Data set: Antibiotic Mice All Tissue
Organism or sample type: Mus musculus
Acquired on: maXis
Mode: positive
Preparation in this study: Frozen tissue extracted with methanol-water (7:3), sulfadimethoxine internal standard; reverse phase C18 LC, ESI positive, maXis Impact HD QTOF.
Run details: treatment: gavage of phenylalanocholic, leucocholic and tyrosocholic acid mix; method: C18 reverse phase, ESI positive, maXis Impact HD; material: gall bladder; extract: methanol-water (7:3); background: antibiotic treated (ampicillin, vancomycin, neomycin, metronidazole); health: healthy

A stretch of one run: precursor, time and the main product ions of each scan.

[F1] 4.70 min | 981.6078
MINOR at m/z 449.3047	500.2829.
MODERATE at m/z 498.2904	516.2991	430.2955	499.2905	481.2852	463.2732	514.2850	337.2488	965.7803	466.1947.
MAJOR at m/z 480.2789	462.2695.

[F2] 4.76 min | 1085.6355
MINOR at m/z 538.3178	531.3203	495.2964	513.3077.
MODERATE at m/z 556.3302	521.3113	494.2930	530.3132	512.3021	476.2821	522.3187	502.2955	557.3318.
MAJOR at m/z 520.3087.

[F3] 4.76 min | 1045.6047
MODERATE at m/z 495.2954	522.3195	556.3309	502.3028.
MAJOR at m/z 520.3085	476.2815	494.2939	512.3052	462.2676	480.2790	498.2893	521.3156	530.3129	516.2993.

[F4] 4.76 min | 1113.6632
MINOR at m/z 538.3202	503.3016	558.3371	523.3178	539.3254	504.3071	540.3248.
MODERATE at m/z 521.3128	556.3309	522.3137	502.2994	557.3341.
MAJOR at m/z 520.3090.

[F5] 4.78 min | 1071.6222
MINOR at m/z 504.3100	558.3427	538.3185	516.2991.
MODERATE at m/z 556.3270	521.3113	523.3275	498.2873	462.2665	502.2963	480.2728	557.3307.
MAJOR at m/z 520.3079	522.3226.

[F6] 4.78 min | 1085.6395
MINOR at m/z 538.3221.
MODERATE at m/z 556.3316	521.3122	476.2841	504.3148	557.3314	494.2910	512.2990	530.3187	523.3221	558.3456	502.3008.
MAJOR at m/z 520.3117	522.3224.

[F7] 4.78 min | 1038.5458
MINOR at m/z 524.3267	540.3345	480.2799	462.2689	505.3116	503.2989.
MODERATE at m/z 523.3284	504.3123	521.3111	502.2999	556.3293	538.3208.
MAJOR at m/z 522.3238	520.3088.

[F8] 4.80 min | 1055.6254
MINOR at m/z 540.3353	538.3190	502.2995	524.3292	462.2689.
MODERATE at m/z 523.3279	464.2834	504.3134	521.3128	558.3458	556.3314	482.2946.
MAJOR at m/z 522.3261	520.3099.

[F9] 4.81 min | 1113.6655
MINOR at m/z 556.3520	503.2912	462.2676	505.3208.
MODERATE at m/z 658.3170	523.3316	558.3401	521.3123	464.2785	502.2964	504.3113	520.2321.
MAJOR at m/z 522.3260	520.3071.

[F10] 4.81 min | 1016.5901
MINOR at m/z 466.2880.
MODERATE at m/z 482.2927	465.2879	463.2708	516.2975	481.2827	500.3038	514.2863	483.2955	499.2904.
MAJOR at m/z 464.2827	462.2675	480.2781	498.2893.

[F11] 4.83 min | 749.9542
MINOR at m/z 466.2851	483.2973	500.3040	462.2705	484.2956	480.2791	501.3078	467.2855	498.2900	339.2664	463.2709.
MODERATE at m/z 465.2864	482.2940.
MAJOR at m/z 464.2831.

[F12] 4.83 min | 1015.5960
MINOR at m/z 483.2917	522.2843	466.2878.
MODERATE at m/z 498.2892	465.2849	516.2962	463.2697	500.3004	499.2904	481.2824.
MAJOR at m/z 464.2830	480.2768	462.2681	482.2936.

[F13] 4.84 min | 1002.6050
MINOR at m/z 466.2844	999.6015	1000.6032	484.2945	501.3071	467.2853	462.2665	981.5903	502.3052.
MODERATE at m/z 482.2939	465.2867	500.3045	483.2978.
MAJOR at m/z 464.2833.

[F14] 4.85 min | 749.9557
MINOR at m/z 483.2959	466.2850	500.3035	484.2952	467.2907	501.3047	339.2676.
MODERATE at m/z 482.2933	465.2857.
MAJOR at m/z 464.2828.

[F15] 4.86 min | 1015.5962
MINOR at m/z 522.2899.
MODERATE at m/z 462.2676	480.2773	498.2896	516.3018	465.2854	463.2717	481.2816	483.2958	500.3030	499.2966	466.2830.
MAJOR at m/z 464.2839	482.2923.

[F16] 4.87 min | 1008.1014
MODERATE at m/z 1000.6080	483.2923	465.2880	516.3004	498.2896	522.2864	501.3068	480.2815	1001.6155	466.2790.
MAJOR at m/z 464.2827	482.2936	999.6021	500.3043.

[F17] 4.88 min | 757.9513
MINOR at m/z 522.2872	463.2689	481.2794	499.2904.
MODERATE at m/z 482.2926	465.2846	462.2687	480.2798	498.2879	516.3005	466.2827	500.2983	483.2943.
MAJOR at m/z 464.2805.

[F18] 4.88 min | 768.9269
MINOR at m/z 500.3017	522.2833	462.2691	483.2917	538.2707	339.2715	201.1586	501.3074	321.2593	175.1376.
MODERATE at m/z 465.2803	482.2919	466.2776.
MAJOR at m/z 464.2801.

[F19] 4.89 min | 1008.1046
MODERATE at m/z 999.5954	465.2850	483.2956	516.2942	501.3060	498.2864	1000.6050	480.2768	466.2779	522.2836	484.2939.
MAJOR at m/z 464.2789	482.2903	500.3042.

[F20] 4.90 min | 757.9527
MINOR at m/z 522.2831	483.2974	500.3039	516.3031	466.2861	463.2700	481.2843	499.2857.
MODERATE at m/z 482.2937	465.2880	462.2661	480.2766	498.2876.
MAJOR at m/z 464.2802.

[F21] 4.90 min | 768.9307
MINOR at m/z 466.2907	462.2591	484.2954	480.2793	135.1159	522.2909	302.1419	481.3051	479.2765.
MODERATE at m/z 482.2992	465.2813	483.2979	500.3088.
MAJOR at m/z 464.2842.

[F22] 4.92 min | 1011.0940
MODERATE at m/z 516.2972	999.6077	483.2965	465.2864	480.2746	1000.5985	522.2857	501.3031	1001.6099	462.2747.
MAJOR at m/z 482.2916	464.2842	500.3026	498.2904.

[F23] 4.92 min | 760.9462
MINOR at m/z 463.2673	466.2840	516.3069	499.2920	500.3044	481.2799.
MODERATE at m/z 465.2870	482.2949	462.2693	480.2817	522.2890	498.2866	483.3057.
MAJOR at m/z 464.2825.

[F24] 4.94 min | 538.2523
MINOR at m/z 521.2485	145.1022	121.1011	147.9974	518.1395	379.3025	536.2476	395.2396	516.1871	187.1394	518.2218.
MODERATE at m/z 520.2545	502.2339.
MAJOR at m/z 538.2528.

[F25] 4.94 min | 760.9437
MINOR at m/z 498.2907	466.2855	463.2689	484.2903	481.2825	500.3020	467.2857.
MODERATE at m/z 482.2928	465.2825	462.2647	480.2792	522.2873	483.2973.
MAJOR at m/z 464.2829.

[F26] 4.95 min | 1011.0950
MODERATE at m/z 999.6070	483.2980	465.2889	1000.6002	480.2767	501.3110	522.2877	462.2661	1001.6076.
MAJOR at m/z 482.2924	464.2831	500.3064	498.2924	516.3019.

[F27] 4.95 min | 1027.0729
MODERATE at m/z 554.3172	483.2966	999.6025	516.3041	484.2858	465.2808	501.3114	1000.6014	466.2926	522.2967	528.2542.
MAJOR at m/z 464.2825	482.2955	500.3017.

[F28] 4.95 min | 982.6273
MINOR at m/z 431.2986	413.2900	467.3228	449.3108	462.2722.
MODERATE at m/z 465.2828	482.2912	430.2919	412.2853	466.3104	448.3034	500.3006	483.2939.
MAJOR at m/z 464.2827.

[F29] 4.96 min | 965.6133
MINOR at m/z 465.2870	337.2528	965.6160	432.3008.
MODERATE at m/z 464.2854	431.2985	467.3231	413.2892	449.3093	482.2968.
MAJOR at m/z 430.2961	466.3175	412.2855	448.3076.

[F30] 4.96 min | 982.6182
MODERATE at m/z 500.3029	465.2823	430.2928	483.2968	965.5971	448.3034	467.3143	966.6154	501.3046	412.2795	982.6218.
MAJOR at m/z 466.3153	482.2925	464.2814.
